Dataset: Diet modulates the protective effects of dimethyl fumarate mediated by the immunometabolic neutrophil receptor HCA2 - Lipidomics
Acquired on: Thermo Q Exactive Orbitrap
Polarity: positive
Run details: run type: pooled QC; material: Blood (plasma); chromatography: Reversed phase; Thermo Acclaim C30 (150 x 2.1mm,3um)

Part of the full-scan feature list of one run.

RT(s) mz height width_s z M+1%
1182 991.7131 2.2e6 15 1 80
1182 1002.7583 2.0e6 29 - -
1182 1012.8048 8.9e5 10 1 76
1182 1367.4221 8.1e5 8 1 70
1182 1043.7268 3.2e5 12 - -
1182 577.5725 2.2e5 28 - -
1185 547.4708 3.9e6 17 1 40
1185 1752.4248 2.0e6 13 1 122
1185 1651.3793 1.6e6 20 1 57
1185 1677.3972 1.5e6 15 1 57
1185 865.6661 1.4e6 13 1 62
1185 1802.4415 1.3e6 17 1 134
1185 827.7119 1.2e6 16 1 71
1185 1011.8097 2.4e5 10 - -
1187 573.4863 4.3e6 24 1 41
1187 891.6823 2.2e6 24 - -
1187 716.8778 2.7e5 99 - -
1190 1728.4236 3.0e6 25 1 128
1190 1723.4698 7.4e5 16 - -
1190 861.7391 3.7e5 17 - -
1192 938.7889 3.9e6 13 1 60
1192 1775.5006 3.9e6 13 1 124
1192 969.7140 3.0e6 19 1 51
1192 897.8643 1.8e6 10 1 35
1192 937.7935 1.8e6 10 - -
1192 897.6981 1.6e6 15 - -
1192 785.6605 1.4e6 14 1 53
1192 1173.6738 8.7e5 10 1 86
1192 887.7099 8.1e5 13 1 49
1192 910.7774 7.7e5 11 - -
1192 1665.3979 7.6e5 10 1 46
1192 914.7782 7.1e5 16 - -
1192 897.8904 6.1e5 10 - -
1192 571.4707 6.1e5 10 - -
1192 959.6827 5.9e5 10 1 72
1192 1796.4298 4.4e5 11 - -
1192 1309.6496 4.4e5 10 - -
1192 621.4864 3.9e5 19 - -
1192 953.8322 3.8e5 11 - -
1192 984.7978 3.6e5 19 1 67
1192 430.9130 3.3e5 143 - -
1192 852.8528 3.3e5 60 - -
1192 509.4551 3.1e5 24 - -
1192 955.7575 2.3e5 16 - -
1195 1022.8148 4.1e6 11 1 74
1195 780.7059 3.4e6 14 1 49
1195 1001.7521 2.8e6 40 - -
1195 754.6897 2.2e6 13 1 63
1195 882.7527 2.2e6 14 1 49
1195 1749.4850 1.4e6 14 1 116
1195 1027.7708 1.2e6 11 1 59
1195 759.6452 9.5e5 11 1 33
1195 738.6022 6.9e5 14 - -
1195 986.7008 5.5e5 10 1 70
1195 1242.6631 5.3e5 11 - -
1195 687.5663 3.7e5 11 - -
1195 702.8623 3.1e5 84 - -
1195 823.5100 2.6e5 21 - -
1195 892.7934 2.2e5 15 - -
1197 597.4862 4.4e6 12 1 41
1197 853.7266 3.7e6 14 - -
1197 806.7216 2.9e6 18 1 54
1197 1825.5169 2.5e6 9 1 107
1197 946.6844 1.9e6 9 - -
1197 1799.5046 1.6e6 12 1 163
1197 649.5178 1.5e6 16 1 36
1197 946.8845 1.5e6 9 1 65
1197 1773.4886 7.7e5 14 1 113
1197 855.7335 6.3e5 21 - -
1197 1223.6890 5.4e5 9 - -
1197 1823.4960 5.3e5 11 1 131
1197 1442.4382 5.3e5 9 - -
1197 1690.4065 4.6e5 16 1 69
1197 1010.7011 4.6e5 11 - -
1197 1079.6707 3.7e5 21 1 57
1197 918.8072 3.5e5 22 - -
1197 1715.4134 3.4e5 9 - -
1197 703.6198 2.4e5 9 - -
1197 782.5685 2.2e5 26 - -
1200 967.7126 4.7e6 14 1 59
1200 832.7371 2.9e6 20 1 54
1200 1854.4713 2.9e6 9 1 137
1200 1778.4379 2.7e6 27 1 116
1200 1880.4873 2.7e6 12 1 121
1200 647.5017 2.3e6 9 1 46
1200 988.8049 1.9e6 14 1 60
1200 962.7885 1.3e6 11 - -
1200 1019.7272 1.3e6 12 1 58
1200 1850.5216 1.3e6 12 1 83
1200 811.6766 1.1e6 18 1 54
1200 1876.5350 1.1e6 9 - -
1200 1906.5013 6.2e5 14 1 106
1200 577.5087 6.0e5 14 - -
1200 964.7954 5.6e5 9 - -
1200 961.8005 5.6e5 32 - -
1200 1155.7005 5.2e5 14 - -
1200 535.4710 3.9e5 24 - -
1200 1147.6596 3.4e5 16 - -
1200 537.4859 3.3e5 19 - -
1200 605.6033 2.6e5 36 - -
